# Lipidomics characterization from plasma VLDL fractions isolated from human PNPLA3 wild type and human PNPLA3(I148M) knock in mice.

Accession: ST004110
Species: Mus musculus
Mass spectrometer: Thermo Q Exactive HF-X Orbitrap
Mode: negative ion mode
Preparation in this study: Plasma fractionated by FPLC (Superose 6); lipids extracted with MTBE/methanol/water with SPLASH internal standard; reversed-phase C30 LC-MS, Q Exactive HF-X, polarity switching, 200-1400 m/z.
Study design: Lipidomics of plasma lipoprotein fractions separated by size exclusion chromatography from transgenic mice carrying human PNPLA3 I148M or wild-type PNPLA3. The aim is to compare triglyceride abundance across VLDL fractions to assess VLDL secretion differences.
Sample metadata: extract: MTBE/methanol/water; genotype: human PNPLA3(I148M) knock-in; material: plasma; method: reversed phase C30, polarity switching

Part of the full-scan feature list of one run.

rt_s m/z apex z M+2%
406 248.7297 1.1e5 - -
406 250.9804 8.2e4 - -
407 588.8352 1.1e5 - -
407 472.9116 7.4e4 - -
407 548.9484 7.3e4 - -
407 249.9639 7.0e4 - -
407 482.9578 1.4e5 - -
408 585.9100 5.5e4 - -
409 472.9360 1.3e5 - -
410 244.1139 6.3e4 - -
410 212.9647 5.6e4 - -
410 285.9091 5.4e4 - -
411 346.9974 8.3e4 - -
411 532.9318 5.9e4 - -
411 544.8476 5.6e4 - -
412 514.9217 1.1e5 - -
412 470.9131 9.3e4 - -
412 378.9323 6.5e4 - -
412 239.9028 5.4e4 - -
413 582.8829 6.5e4 - -
413 505.9030 5.9e4 - -
414 224.9458 8.9e4 - -
415 636.8780 8.5e4 - -
415 280.0898 6.8e4 - -
416 506.8721 1.2e5 - -
416 346.8599 7.3e4 - -
416 201.0988 7.0e4 - -
416 569.8696 6.2e4 - -
417 566.8929 5.7e4 - -
417 534.9314 1.1e5 - -
417 372.1139 6.6e4 - -
417 737.5815 6.4e4 - -
417 229.0082 4.9e4 - -
418 556.8718 8.9e4 - -
418 245.9890 5.4e4 - -
419 362.9416 6.2e4 - -
420 256.9554 8.3e4 - -
420 414.9852 7.3e4 - -
420 504.8767 6.6e4 - -
421 212.9648 7.9e4 - -
421 299.0981 7.0e4 - -
424 609.8495 5.1e4 - -
425 762.6026 1.3e5 - -
425 249.9639 8.1e4 - -
425 573.8912 7.6e4 - -
425 672.8365 5.5e4 - -
426 372.1139 8.7e4 - -
426 666.8450 7.4e4 - -
426 582.8833 6.7e4 - -
426 474.9076 5.4e4 - -
426 572.8217 7.2e4 - -
426 607.8523 6.8e4 - -
427 500.9067 1.1e5 - -
427 243.0604 6.7e4 - -
428 248.8289 1.0e5 - -
428 508.8932 8.3e4 - -
428 532.9315 6.3e4 - -
428 660.8182 5.5e4 - -
429 522.9102 8.6e4 - -
429 230.0415 6.6e4 - -
430 744.5992 6.8e4 - -
430 470.9132 6.7e4 - -
430 362.9415 6.4e4 - -
431 586.8380 1.0e5 - -
431 623.8654 7.7e4 - -
432 224.9444 1.2e5 - -
432 236.9298 1.1e5 - -
432 210.8838 8.2e4 - -
432 585.9098 6.8e4 - -
432 235.9192 5.4e4 - -
433 490.8587 7.9e4 - -
434 536.8642 1.5e5 - -
434 632.8835 1.1e5 - -
434 256.9554 9.6e4 - -
434 369.8787 9.3e4 - -
434 612.8392 8.2e4 - -
434 467.9486 5.3e4 - -
434 626.8561 5.8e4 - -
435 301.5238 5.8e4 - -
436 616.8708 1.3e5 - -
436 638.8133 9.5e4 - -
436 249.1176 9.1e4 - -
436 644.8045 8.3e4 - -
437 590.8981 1.1e5 - -
437 542.8532 1.1e5 - -
437 466.9449 1.1e5 - -
437 655.8299 7.8e4 - -
437 330.1118 6.7e4 - -
438 735.5828 1.8e5 - -
438 598.9225 9.7e4 - -
438 480.9608 8.1e4 - -
438 212.9648 7.2e4 - -
438 838.9487 6.7e4 - -
438 343.1240 6.1e4 - -
438 267.0678 5.8e4 - -
438 414.9848 5.4e4 - -
439 299.0979 7.4e4 - -
439 219.0984 7.1e4 - -
440 743.5958 1.1e5 - -
441 587.9069 8.6e4 - -
441 424.8890 7.5e4 - -
441 534.8666 6.3e4 - -
441 378.9324 5.8e4 - -
442 624.8590 1.7e5 - -
442 550.9452 1.5e5 - -
442 248.7300 1.2e5 - -
442 249.2137 8.5e4 - -
442 570.8260 6.8e4 - -
442 619.8708 6.4e4 - -
442 467.9486 6.0e4 - -
442 574.8192 5.5e4 - -
443 249.9640 6.0e4 - -
444 690.7837 8.1e4 - -
445 317.0971 6.7e4 - -
446 793.6299 1.5e5 1 -
446 201.0989 8.2e4 - -
447 610.8431 1.3e5 - -
447 600.9196 7.9e4 - -
447 572.8220 5.7e4 - -
448 212.9790 9.1e4 - -
448 670.8387 9.0e4 - -
449 311.1690 7.7e4 - -
450 210.8838 1.1e5 - -
451 763.6049 6.6e4 - -
451 582.8835 5.8e4 - -
451 414.9850 5.4e4 - -
452 224.9401 1.0e5 - -
452 362.9414 7.8e4 - -
452 658.8200 1.5e5 - -
452 245.9890 5.8e4 - -
453 256.9554 7.0e4 - -
454 814.6028 1.8e5 - -
454 504.8781 5.3e4 - -
454 490.8597 5.2e4 - -
455 247.7947 9.1e4 - -
455 250.1603 8.7e4 - -
455 253.1450 6.2e4 - -
455 566.8923 5.1e4 - -
456 736.5862 1.0e5 - -
458 267.0680 6.2e4 - -
458 330.1121 6.0e4 - -
458 301.5248 5.7e4 - -
459 727.6496 6.5e4 - -
459 793.6306 1.1e5 1 -
459 396.8918 7.3e4 - -
460 243.0604 1.0e5 - -
460 585.9097 5.3e4 - -
461 607.8517 6.3e4 - -
461 815.6056 5.4e4 - -
462 362.9415 8.3e4 - -
462 249.1207 7.8e4 - -
462 244.1139 5.9e4 - -
462 384.9485 5.4e4 - -
463 249.9638 8.2e4 - -
464 479.3205 8.7e4 - -
464 715.6148 7.3e4 - -
464 688.9582 7.2e4 - -
464 554.9393 6.1e4 - -
465 224.9441 9.8e4 - -
465 574.8191 6.8e4 - -
465 540.9236 6.4e4 - -
465 372.1274 5.7e4 - -
466 666.8454 8.6e4 - -
466 256.9554 7.4e4 - -
467 369.8784 6.4e4 - -
467 575.8889 5.1e4 - -
469 688.7871 9.8e4 - -
469 590.8321 6.0e4 - -
469 415.9250 5.6e4 - -
470 690.7839 8.7e4 - -
470 227.0282 5.8e4 - -
470 492.8568 5.8e4 - -
471 236.9298 1.2e5 - -
471 231.0483 8.0e4 - -
471 490.8588 6.8e4 - -
471 522.9101 5.8e4 - -
471 249.2139 5.7e4 - -
472 582.8826 7.4e4 - -
472 219.0984 6.0e4 - -
472 237.0756 5.6e4 - -
474 249.9639 6.6e4 - -
475 248.9326 7.9e4 - -
475 576.8837 6.3e4 - -
476 242.1765 9.1e4 - -
479 249.0233 1.7e5 - -
479 632.8830 5.5e4 - -
479 384.9483 5.4e4 - -
480 310.9311 1.9e5 - -
480 304.9142 6.8e4 - -
481 294.9538 9.0e4 - -
481 239.9028 5.1e4 - -
482 249.0093 1.4e5 - -
482 245.9890 6.6e4 - -
483 224.9393 1.3e5 - -
483 492.8562 5.6e4 - -
484 571.8940 5.9e4 - -
486 396.8916 6.8e4 - -
486 229.0082 4.8e4 - -
487 224.9430 1.0e5 - -
488 522.9100 5.3e4 - -
489 688.9578 8.1e4 - -
490 636.8780 6.3e4 - -
490 424.8888 5.9e4 - -
490 248.7298 1.3e5 - -
490 548.8828 8.7e4 - -
491 249.9638 9.2e4 - -
491 237.0756 6.0e4 - -
491 301.5261 5.9e4 - -
492 299.0979 7.9e4 - -
493 588.8351 8.0e4 - -
493 212.9649 7.2e4 - -
495 304.9145 6.1e4 - -
496 256.9554 8.5e4 - -
496 353.9548 8.1e4 - -
496 249.2139 7.9e4 - -
496 844.9481 5.3e4 - -
497 249.1177 9.1e4 - -
497 242.1765 7.0e4 - -
497 508.8934 6.2e4 - -
497 486.9522 5.5e4 - -
498 267.0679 7.8e4 - -
498 584.8411 5.6e4 - -
498 632.8845 5.4e4 - -
499 330.1120 7.4e4 - -
499 756.9453 6.6e4 - -
499 838.9483 6.3e4 - -
500 248.8302 9.3e4 - -
501 311.1691 8.5e4 - -
501 514.9212 7.8e4 - -
502 396.8914 8.7e4 - -
502 466.9446 8.6e4 - -
502 602.8533 7.5e4 - -
502 556.8706 6.2e4 - -
503 369.1033 7.2e4 - -
503 736.5861 5.9e4 - -
503 582.8824 5.2e4 - -
504 346.9975 8.5e4 - -
504 399.9602 7.3e4 - -
504 376.0679 6.9e4 - -
504 490.8583 6.7e4 - -
504 393.9435 6.6e4 - -
504 690.7836 6.3e4 - -
504 621.8682 5.7e4 - -
504 586.8378 5.3e4 - -
505 534.9317 1.1e5 - -
505 458.8944 7.9e4 - -
505 571.8934 5.3e4 - -
505 505.9043 6.4e4 - -
505 688.9576 5.8e4 - -
505 554.9387 5.6e4 - -
505 598.9221 5.6e4 - -
506 244.1139 7.8e4 - -
506 256.9554 7.2e4 - -
506 668.8423 6.3e4 - -
506 634.8812 5.6e4 - -
506 372.1273 5.2e4 - -
507 367.1351 6.7e4 - -
508 369.1031 6.0e4 - -
509 249.2137 8.7e4 - -
509 210.8839 8.6e4 - -
509 369.8786 8.0e4 - -
509 219.0984 7.1e4 - -
509 590.8982 6.9e4 - -
510 249.1187 8.2e4 - -
512 248.9325 1.0e5 - -
512 508.8931 6.1e4 - -
512 632.8840 5.5e4 - -
513 224.9417 1.2e5 - -
513 330.1118 7.1e4 - -
514 376.0680 5.3e4 - -
515 586.8369 7.7e4 - -
515 294.9539 7.5e4 - -
515 384.9486 6.3e4 - -
516 249.1176 8.4e4 - -
516 242.1765 7.6e4 - -
516 237.0757 7.4e4 - -
518 280.0898 6.8e4 - -
518 503.9075 4.9e4 - -
519 250.9805 8.4e4 - -
519 348.8597 6.3e4 - -
521 262.9896 8.7e4 - -
521 353.9548 5.9e4 - -
521 301.5291 5.0e4 - -
524 224.9381 1.4e5 - -
524 362.8760 6.8e4 - -
524 492.8562 5.6e4 - -
524 456.8979 5.3e4 - -
526 346.9975 7.7e4 - -
527 236.9298 9.0e4 - -
527 576.8830 5.4e4 - -
529 230.0414 7.8e4 - -
529 244.1139 9.0e4 - -
529 372.1274 7.3e4 - -
531 372.1139 8.6e4 - -
531 735.5817 6.4e4 - -
532 838.9492 7.7e4 - -
532 369.1031 6.7e4 - -
532 219.0984 5.3e4 - -
535 393.9435 6.3e4 - -
535 504.8754 5.1e4 - -
537 267.0679 6.1e4 - -
538 311.1692 9.0e4 - -
538 249.1192 8.7e4 - -
539 458.8942 7.2e4 - -
539 762.6023 4.9e4 - -
540 212.9789 8.5e4 - -
540 235.9192 4.9e4 - -
541 294.1793 6.2e4 - -
541 219.0984 5.1e4 - -
542 330.1119 7.7e4 - -
542 396.8915 5.1e4 - -
543 236.9297 9.1e4 - -
543 726.6456 8.7e4 - -
543 249.9641 7.3e4 - -
543 253.1449 5.0e4 - -
543 231.0481 4.9e4 - -
544 201.0989 8.9e4 - -
544 317.0969 8.4e4 - -
545 311.1690 9.2e4 - -
545 540.9237 5.1e4 - -
547 534.9315 7.8e4 - -
548 210.8838 7.2e4 - -
549 304.9144 6.6e4 - -
550 294.9540 9.0e4 - -
550 456.8983 7.7e4 - -
551 249.2140 8.6e4 - -
551 237.0757 6.8e4 - -
552 248.7301 1.3e5 - -
552 550.8805 1.1e5 - -
553 242.1765 1.0e5 - -
553 372.1274 7.6e4 - -
553 490.8591 5.5e4 - -
554 642.8064 8.5e4 - -
554 245.9889 7.0e4 - -
555 362.8761 6.5e4 - -
556 372.1140 8.6e4 - -
556 212.9648 8.2e4 - -
557 267.0680 8.0e4 - -
557 343.1242 6.8e4 - -
557 514.9210 6.1e4 - -
558 640.8104 7.8e4 - -
558 230.0415 6.6e4 - -
558 492.8556 5.8e4 - -
559 249.1192 9.4e4 - -
559 554.9393 5.2e4 - -
560 484.9549 9.0e4 - -
560 540.8577 1.0e5 - -
561 610.8430 8.0e4 - -
562 249.0100 1.7e5 - -
562 224.9401 1.4e5 - -
563 248.9321 8.0e4 - -
563 466.9447 7.6e4 - -
565 245.9890 8.8e4 - -
566 325.1844 8.0e4 - -
566 534.9317 6.0e4 - -
568 304.9142 5.1e4 - -
569 550.9447 8.2e4 - -
570 219.0984 7.6e4 - -
570 642.8067 5.6e4 - -
571 582.9090 7.2e4 - -
572 248.9372 1.9e5 - -
572 253.1449 8.4e4 - -
572 586.8380 7.2e4 - -
572 616.8703 5.5e4 - -
573 414.9848 6.1e4 - -
575 249.9638 7.6e4 - -
575 582.8824 6.9e4 - -
576 362.9414 5.0e4 - -
577 621.8673 5.0e4 - -
579 550.9450 7.2e4 - -
580 304.9145 8.8e4 - -
580 384.9486 7.5e4 - -
580 500.9066 6.3e4 - -
580 212.9649 6.3e4 - -
580 456.8981 5.2e4 - -
582 762.6029 5.3e4 - -
582 443.1506 4.9e4 - -
583 201.0989 8.9e4 - -
584 250.9805 9.3e4 - -
584 586.8374 7.5e4 - -
584 299.0979 7.3e4 - -
585 250.1604 9.1e4 - -
585 353.9548 7.9e4 - -
585 245.9889 7.8e4 - -
586 249.9638 8.4e4 - -
586 634.8803 5.9e4 - -
587 466.9445 7.1e4 - -
587 237.0755 5.9e4 - -
588 735.5827 7.9e4 - -
588 301.5252 6.0e4 - -
588 372.1276 5.6e4 - -
589 652.8289 7.3e4 - -
590 756.9447 6.5e4 - -
591 446.9065 1.5e5 - -
591 244.1139 7.5e4 - -
591 362.8761 6.1e4 - -
591 814.6018 5.9e4 - -
592 250.9805 9.4e4 - -
593 249.1176 9.8e4 - -
593 642.8070 6.3e4 - -
